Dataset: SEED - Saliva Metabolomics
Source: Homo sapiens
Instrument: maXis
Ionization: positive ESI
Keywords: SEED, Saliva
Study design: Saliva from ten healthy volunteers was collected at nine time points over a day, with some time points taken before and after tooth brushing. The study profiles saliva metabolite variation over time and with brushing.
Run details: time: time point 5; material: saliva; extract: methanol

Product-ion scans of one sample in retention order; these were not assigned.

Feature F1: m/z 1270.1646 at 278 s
126.056	114
195.113	202
323.173	123
341.182	122
420.223	136
438.235	464
439.239	181
535.285	559
536.289	226
614.328	247
615.331	114
632.339	310
633.343	145
696.370	469
697.371	184
729.392	999
730.393	463
731.398	107
860.946	137
876.459	113
1018.533	210
1024.523	212
1025.526	133
1121.254	138
1121.587	264
1121.921	253
1122.256	163
1122.590	112

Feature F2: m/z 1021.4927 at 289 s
86.097	337
91.056	59
110.072	199
120.081	575
121.084	70
129.103	135
136.076	999
137.079	87
155.082	66
159.090	115
187.072	60
199.182	316
201.123	101
212.104	271
227.175	149
278.114	62
279.098	109
297.193	162
302.099	81
325.188	149
465.160	64
488.249	65
603.279	94
718.330	93
718.833	59
774.871	80
775.373	92
789.343	86

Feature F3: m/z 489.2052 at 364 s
110.073	65
131.001	295
136.923	40
149.013	383
154.931	74
164.930	59
167.023	60
228.970	861
229.974	45
246.980	999
247.979	41
248.979	68
264.988	102
305.106	59
306.117	39
311.122	120
341.129	38
397.156	594
398.158	174
399.149	39
401.148	45
415.168	498
416.167	87
417.164	46
487.322	294

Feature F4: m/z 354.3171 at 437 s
81.071	25
86.097	106
100.076	111
124.088	22
125.000	252
166.061	24
184.074	999
185.073	34
256.264	51
264.269	700
265.276	54

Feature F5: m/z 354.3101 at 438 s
80.050	21
81.069	23
82.066	72
86.097	118
95.088	21
98.985	34
104.109	33
125.001	232
131.088	38
184.073	999
185.077	72
230.145	21
256.264	70
264.269	651
265.272	126

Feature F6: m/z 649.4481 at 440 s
95.087	13
184.073	10
509.455	112
510.459	48
647.453	11
649.449	999

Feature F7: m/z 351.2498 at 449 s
82.066	47
86.095	77
125.000	304
184.073	999
185.076	107
230.141	36
264.269	472
265.273	120

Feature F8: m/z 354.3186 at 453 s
82.067	35
86.096	132
95.086	37
125.001	196
166.064	49
184.074	999
185.081	24
256.264	22
264.270	698
265.273	108

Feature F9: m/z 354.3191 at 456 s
82.065	29
86.096	83
94.069	32
95.086	28
98.985	36
104.106	32
116.072	36
125.001	214
166.063	34
184.074	999
185.076	83
256.261	29
264.269	807
265.274	196
284.302	32

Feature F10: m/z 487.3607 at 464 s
263.046	78
319.110	209
375.172	216
376.178	32
485.115	216
487.360	999

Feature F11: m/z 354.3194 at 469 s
80.949	37
82.064	36
86.097	208
125.001	249
184.074	999
230.137	44
256.269	42
264.269	673
265.274	83

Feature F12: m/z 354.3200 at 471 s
82.065	57
86.096	123
95.085	70
97.048	52
124.999	192
166.060	50
184.074	999
185.076	54
264.269	433
265.276	112

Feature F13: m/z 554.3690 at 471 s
299.200	31
447.289	31
506.339	36
551.639	48
554.370	999

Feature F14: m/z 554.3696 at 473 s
447.292	47
551.635	89
554.370	999

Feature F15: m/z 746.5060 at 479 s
86.098	11
125.000	44
167.981	71
184.047	21
184.074	999
185.077	79
185.990	38
195.004	105
308.295	13
310.311	34
337.272	12
339.288	35
341.299	11
359.256	25
504.342	10
549.487	14
550.489	13
603.534	112
604.557	65
605.574	21
703.466	20
743.480	23
744.481	29
744.589	49
746.507	407

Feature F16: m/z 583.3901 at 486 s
389.260	38
583.391	999

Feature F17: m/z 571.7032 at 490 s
109.105	307
131.068	292
133.086	898
144.078	999
177.117	458
289.159	462
333.191	454
375.199	339

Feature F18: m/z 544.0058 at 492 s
89.059	62
133.088	113
135.120	38
140.067	63
144.077	100
177.113	135
289.164	38
528.479	50
544.003	999

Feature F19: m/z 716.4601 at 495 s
89.060	28
97.103	8
133.087	47
144.077	30
166.090	34
177.113	30
178.113	8
184.074	322
185.076	13
188.103	12
221.142	10
232.130	13
282.282	17
289.163	9
333.187	18
337.270	9
339.291	14
375.200	7
507.279	8
549.490	43
573.487	37
574.519	26
575.530	37
576.531	15
577.516	15
595.331	10
701.387	9
716.460	999

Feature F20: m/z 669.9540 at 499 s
89.061	436
121.106	142
133.086	405
138.055	622
138.136	140
144.080	144
184.074	501
186.076	153
264.270	999
265.274	439
311.262	633
311.297	183
325.273	149
337.273	172
575.512	281
577.512	197
628.406	245
628.906	217
631.629	135

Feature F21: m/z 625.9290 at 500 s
89.061	74
102.069	28
104.108	32
123.042	29
133.086	200
144.077	130
155.101	35
166.089	60
177.114	97
210.115	41
221.139	61
232.129	59
283.174	39
289.164	42
291.938	27
333.184	43
393.966	39
463.254	35
475.993	27
477.995	65
478.988	27
540.013	80
541.007	93
558.008	33
559.014	27
622.026	348
623.029	999
624.038	169

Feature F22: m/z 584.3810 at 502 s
89.061	23
133.086	33
144.077	17
166.091	14
177.113	32
188.104	8
210.113	5
296.293	5
331.179	5
333.188	10
375.196	6
523.271	5
569.308	12
570.319	5
584.381	999

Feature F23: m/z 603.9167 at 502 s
104.109	375
133.087	487
184.073	999
237.141	243

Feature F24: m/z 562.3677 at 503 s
89.061	16
95.085	7
123.117	7
133.087	28
135.117	12
144.077	24
147.117	6
161.133	10
166.090	13
177.113	14
188.102	6
221.140	13
273.258	7
289.165	11
333.188	8
369.352	24
370.356	6
375.200	7
525.290	9
559.130	118
559.417	146
559.517	9
560.132	121
560.419	43
560.529	9
562.368	999

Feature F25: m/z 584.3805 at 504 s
133.086	37
177.113	58
284.298	49
397.367	32
584.381	999

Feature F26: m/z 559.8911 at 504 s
85.101	285
89.060	885
97.103	264
107.086	292
133.087	999
135.120	261
144.077	619
147.117	450
149.132	251
161.132	526
165.163	370
166.092	575
177.112	375
191.100	285
223.065	337
224.065	489
225.061	559
226.045	352
226.065	274
247.244	292
287.007	251
301.062	339
356.070	683
357.062	551
358.073	373
369.352	971
370.356	435

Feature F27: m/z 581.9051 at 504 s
166.090	578
177.112	999
188.103	707
564.570	564

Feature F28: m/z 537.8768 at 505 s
89.062	999
90.062	211
104.106	256
133.088	492
144.077	401
177.114	518
184.075	334
210.119	239
223.065	509
225.040	284
282.280	476
285.011	470
299.059	534
333.190	250
355.070	468
356.068	223
357.071	273
375.199	237
525.278	264
526.291	398
535.282	248

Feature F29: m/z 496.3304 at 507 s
85.102	16
133.086	52
134.088	14
144.076	15
333.189	16
496.329	999

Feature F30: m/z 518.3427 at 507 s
144.077	49
184.074	42
515.398	91
516.348	62
516.398	58
518.341	999

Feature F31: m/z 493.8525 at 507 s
85.100	537
133.087	549
140.069	999
166.091	537
177.113	780
184.952	618
492.237	524

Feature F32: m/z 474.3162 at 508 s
133.086	77
177.110	76
471.361	51
472.308	42
472.369	49
474.314	999

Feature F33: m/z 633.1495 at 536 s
207.034	18
223.064	71
224.063	35
225.050	30
226.047	16
227.042	18
266.999	26
281.058	24
283.054	17
285.011	35
286.009	24
287.006	30
299.064	42
300.062	35
301.062	31
343.016	18
355.069	97
356.072	75
357.068	166
358.066	44
359.026	18
360.030	23
361.031	34
371.108	16
373.096	27
374.101	17
431.086	20
633.149	999

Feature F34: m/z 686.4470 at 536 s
86.097	19
89.061	22
95.088	20
97.103	37
120.967	21
125.001	65
133.087	20
144.078	21
164.009	65
184.074	999
185.079	28
252.270	26
265.253	28
282.276	24
283.264	63
311.260	25
325.272	119
326.278	43
339.290	190
340.296	42
350.251	24
364.264	37
377.216	27
523.469	47
545.455	33
547.513	29
549.482	50
686.449	868

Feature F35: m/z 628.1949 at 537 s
73.048	102
149.046	59
167.056	58
207.034	54
223.064	490
224.066	99
225.044	247
267.000	136
267.998	51
281.050	152
282.053	61
285.011	351
286.012	70
297.082	93
299.063	382
300.065	104
301.062	72
341.019	125
355.071	999
356.071	333
357.068	153
358.069	60
359.028	179
360.027	55
371.102	192
372.102	69
373.090	42
429.087	87

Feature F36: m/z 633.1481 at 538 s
89.059	50
223.067	45
225.043	85
226.043	53
266.998	48
280.267	36
282.049	73
283.265	55
284.270	35
285.014	66
287.003	68
299.066	49
300.065	52
301.060	96
312.300	35
343.004	37
355.074	94
356.069	92
357.068	204
358.077	36
359.026	38
361.026	78
373.103	63
431.092	46
631.482	46
633.149	999

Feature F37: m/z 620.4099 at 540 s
89.059	14
133.088	20
177.111	17
228.970	11
248.981	10
264.270	9
290.924	17
309.961	12
311.007	11
331.955	30
340.357	11
351.960	12
377.210	10
393.972	60
413.978	23
415.974	20
455.991	39
456.996	14
457.987	14
475.995	48
477.984	69
478.999	12
540.007	221
541.009	21
558.012	77
606.613	13
617.484	13
620.410	999

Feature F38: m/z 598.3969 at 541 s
89.060	8
127.150	9
133.087	21
144.079	12
177.114	14
425.396	7
598.398	999

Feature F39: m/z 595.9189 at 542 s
80.949	425
85.101	374
89.062	697
97.102	361
133.089	999
177.111	327
188.108	421
221.140	357
264.266	332
310.312	493
328.321	429

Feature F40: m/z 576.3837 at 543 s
85.103	36
89.064	24
95.086	21
109.104	20
177.111	21
239.236	25
573.472	22
574.455	24
576.385	999

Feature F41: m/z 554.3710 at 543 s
89.061	19
133.085	30
144.078	16
166.089	20
177.115	22
264.274	14
355.070	25
377.210	22
469.408	10
471.332	16
525.289	16
550.623	32
551.365	15
551.490	11
551.631	313
552.639	78
554.370	999

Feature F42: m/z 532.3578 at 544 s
133.085	17
282.278	22
421.241	15
529.417	15
532.358	999

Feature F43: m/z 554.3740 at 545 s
223.066	37
264.271	34
295.155	32
298.350	46
355.074	32
550.627	198
551.485	36
551.632	999
552.632	235
554.371	167

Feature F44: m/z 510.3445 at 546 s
133.090	43
256.264	105
283.274	33
510.345	999

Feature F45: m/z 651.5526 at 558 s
117.961	18
142.940	15
149.136	14
164.919	34
262.251	26
264.849	19
266.292	19
284.294	23
368.391	11
632.631	30
634.651	11
648.501	21
649.468	11
649.585	12
651.553	999

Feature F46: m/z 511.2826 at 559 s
142.939	999
144.936	52
160.955	53
256.264	164
283.262	75
509.263	77

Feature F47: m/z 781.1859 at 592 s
86.097	17
125.001	18
146.983	27
184.074	999
185.078	39
207.999	15
223.065	26
281.053	15
285.009	13
299.062	27
300.065	16
301.061	23
341.019	16
355.073	58
356.071	46
357.068	57
358.069	14
359.029	22
360.030	15
361.028	18
371.102	16
372.103	20
373.099	24
431.085	20
597.482	24
721.474	16
779.675	13
781.187	272

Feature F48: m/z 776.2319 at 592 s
164.010	103
184.074	630
223.064	318
225.048	69
281.051	152
285.010	237
297.085	82
299.062	411
300.062	150
341.019	192
342.020	66
355.070	999
356.071	336
357.070	216
358.066	72
359.029	321
360.028	89
361.030	72
371.101	318
372.102	98
373.095	76
429.089	230
430.088	70
445.120	75
591.534	269
592.537	81
729.485	81
772.525	70

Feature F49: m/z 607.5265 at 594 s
282.279	28
309.328	9
310.312	16
327.351	12
558.507	29
604.508	22
604.550	47
605.427	12
605.549	16
607.527	999

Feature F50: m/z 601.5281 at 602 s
235.101	17
255.229	32
269.249	15
283.267	179
284.267	41
311.295	157
312.296	35
413.239	14
557.498	43
599.506	16
601.528	999

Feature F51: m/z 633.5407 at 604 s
283.265	13
355.067	12
495.448	16
571.508	16
631.317	12
631.520	25
633.542	999
